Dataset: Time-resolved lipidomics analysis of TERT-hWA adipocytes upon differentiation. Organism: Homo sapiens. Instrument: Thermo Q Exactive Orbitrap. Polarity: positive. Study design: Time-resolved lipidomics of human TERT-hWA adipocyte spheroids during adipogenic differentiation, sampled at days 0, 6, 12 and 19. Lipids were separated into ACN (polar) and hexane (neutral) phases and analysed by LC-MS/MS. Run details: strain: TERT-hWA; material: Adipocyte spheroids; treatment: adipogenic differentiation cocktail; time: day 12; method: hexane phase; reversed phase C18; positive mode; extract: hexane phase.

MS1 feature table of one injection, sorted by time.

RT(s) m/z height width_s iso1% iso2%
1211 991.8753 1.3e5 13 - -
1211 939.8161 1.1e5 11 - -
1211 328.2479 6.6e4 27 - -
1214 300.2168 9.3e4 45 - -
1214 552.1965 8.1e4 29 - -
1214 272.2581 7.8e4 16 - -
1216 964.8550 4.2e5 19 66 -
1216 848.9995 3.1e5 13 - -
1216 979.6662 2.6e5 13 - -
1216 1047.6581 1.4e5 16 - -
1216 326.2534 8.8e4 53 - -
1216 563.3698 8.1e4 16 - -
1219 1057.6898 4.3e5 19 61 -
1219 849.5919 3.5e5 11 - -
1219 834.5479 3.0e5 16 - -
1219 308.2797 2.7e5 1233 - -
1219 953.8156 2.6e5 13 - -
1221 252.1887 2.4e5 19 - -
1221 864.3865 1.8e5 13 - -
1221 355.2883 1.3e5 80 - -
1221 422.2903 9.9e4 32 - -
1224 1125.6722 1.5e5 19 - -
1224 980.6755 1.4e5 19 - -
1224 453.3982 8.0e4 69 - -
1227 570.5472 3.8e5 16 46 -
1227 395.3565 1.4e5 781 - -
1227 432.2808 8.9e4 40 - -
1227 265.1797 8.6e4 56 - -
1230 824.0199 2.0e5 19 - -
1230 899.8747 1.2e5 11 - -
1230 256.1754 1.2e5 224 - -
1230 556.4934 9.7e4 24 - -
1230 285.2426 8.7e4 843 - -
1230 281.1740 8.0e4 64 - -
1232 875.7006 2.0e5 24 - -
1235 938.8362 3.3e5 13 62 -
1235 730.5837 2.8e5 16 - -
1235 570.4583 2.8e5 1217 - -
1235 512.4165 2.7e5 1214 - -
1235 824.8645 2.3e5 13 - -
